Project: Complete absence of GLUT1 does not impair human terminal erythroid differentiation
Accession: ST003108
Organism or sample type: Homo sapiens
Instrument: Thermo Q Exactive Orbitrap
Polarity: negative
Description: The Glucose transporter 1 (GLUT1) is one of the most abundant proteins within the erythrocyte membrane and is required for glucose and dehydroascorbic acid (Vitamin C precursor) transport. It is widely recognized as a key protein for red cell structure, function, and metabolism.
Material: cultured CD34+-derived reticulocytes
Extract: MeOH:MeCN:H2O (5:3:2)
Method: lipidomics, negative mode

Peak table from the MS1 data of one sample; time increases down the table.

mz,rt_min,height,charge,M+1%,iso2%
942.608,2.91,3.7e4,-,-,-
373.045,2.91,3.6e4,-,-,-
848.508,2.91,3.5e4,-,-,-
519.297,2.91,3.0e4,-,-,-
257.103,2.91,2.9e4,-,-,-
171.065,2.91,2.4e4,-,-,-
208.950,2.91,2.3e4,-,-,-
916.593,2.92,2.0e5,1,56,-
1010.585,2.92,1.9e5,1,72,-
463.379,2.92,1.2e5,-,-,-
816.540,2.92,1.2e5,1,53,-
814.561,2.92,1.1e5,-,-,-
573.416,2.92,1.1e5,-,-,-
529.390,2.92,1.0e5,-,-,-
812.509,2.92,9.1e4,1,49,-
1107.572,2.92,8.6e4,1,98,-
417.338,2.92,6.6e4,-,-,-
788.545,2.92,6.4e4,1,48,-
478.253,2.92,5.6e4,-,-,-
359.296,2.92,3.1e4,-,-,-
391.286,2.92,2.8e4,-,-,-
171.113,2.92,2.4e4,-,-,-
860.566,2.93,1.4e5,-,-,-
863.585,2.93,1.4e5,1,37,-
927.533,2.93,9.8e4,1,49,-
901.665,2.93,7.6e4,1,52,-
1100.847,2.93,5.3e4,-,-,-
199.097,2.93,4.6e4,-,-,-
804.538,2.93,3.9e4,-,-,-
431.353,2.93,3.1e4,-,-,-
925.521,2.94,1.6e5,1,56,-
818.556,2.94,1.4e5,-,-,-
462.257,2.94,8.0e4,-,-,-
977.553,2.94,5.1e4,-,-,-
946.638,2.94,4.2e4,-,-,-
949.596,2.94,3.1e4,-,-,-
187.133,2.94,2.4e4,-,-,-
844.532,2.95,7.3e4,-,-,-
479.374,2.95,5.6e4,-,-,-
474.363,2.95,4.2e4,-,-,-
383.353,2.95,8.1e4,-,-,-
944.624,2.95,5.3e4,-,-,-
1149.691,2.95,5.1e4,-,-,-
928.629,2.95,2.5e4,-,-,-
879.570,2.96,1.4e5,1,69,-
634.236,2.96,1.4e5,-,-,-
749.546,2.96,1.0e5,-,-,-
631.262,2.96,8.9e4,-,-,-
958.601,2.96,7.7e4,1,54,-
495.442,2.96,5.2e4,-,-,-
594.123,2.96,2.8e4,-,-,-
875.146,2.96,2.6e4,-,-,-
746.169,2.97,1.4e5,-,-,-
664.457,2.97,1.4e5,-,-,-
770.535,2.97,6.7e4,1,32,-
819.558,2.97,6.7e4,1,57,-
166.039,2.97,6.6e4,-,-,-
298.046,2.97,3.0e4,-,-,-
152.071,2.97,2.8e4,-,-,-
186.113,2.97,2.2e4,-,-,-
231.135,2.97,2.2e4,-,-,-
465.431,2.98,1.3e5,-,-,-
1015.627,2.98,1.2e5,-,-,-
967.571,2.98,1.1e5,-,-,-
519.173,2.98,9.5e4,-,-,-
951.538,2.98,8.1e4,1,63,-
557.421,2.98,8.1e4,-,-,-
861.568,2.98,7.4e4,-,-,-
782.292,2.98,7.3e4,-,-,-
774.529,2.98,7.3e4,-,-,-
812.544,2.98,7.3e4,1,51,-
555.406,2.98,6.8e4,-,-,-
314.078,2.98,4.3e4,-,-,-
906.500,2.98,3.2e4,-,-,-
827.566,2.98,2.7e4,-,-,-
854.555,3.00,1.3e5,1,49,-
775.562,3.00,9.6e4,-,-,-
335.296,3.00,6.9e4,-,-,-
842.556,3.00,5.6e4,1,54,-
796.436,3.00,5.3e4,-,-,-
701.287,3.00,5.1e4,-,-,-
881.575,3.00,4.6e4,-,-,-
330.292,3.00,3.9e4,-,-,-
257.103,3.00,2.5e4,-,-,-
213.113,3.00,2.4e4,-,-,-
267.233,3.00,2.2e4,-,-,-
157.050,3.00,1.8e4,-,-,-
800.545,3.00,2.0e5,1,50,-
992.682,3.00,1.4e5,1,54,-
835.545,3.00,1.4e5,1,58,-
841.504,3.00,1.2e5,-,-,-
852.541,3.00,9.1e4,1,51,-
758.533,3.00,7.9e4,1,65,-
728.488,3.00,7.4e4,-,-,-
808.523,3.00,4.6e4,-,-,-
915.579,3.00,4.3e4,-,-,-
888.598,3.00,4.1e4,-,-,-
890.614,3.00,3.2e4,-,-,-
767.486,3.00,3.2e4,-,-,-
785.556,3.00,2.9e4,-,-,-
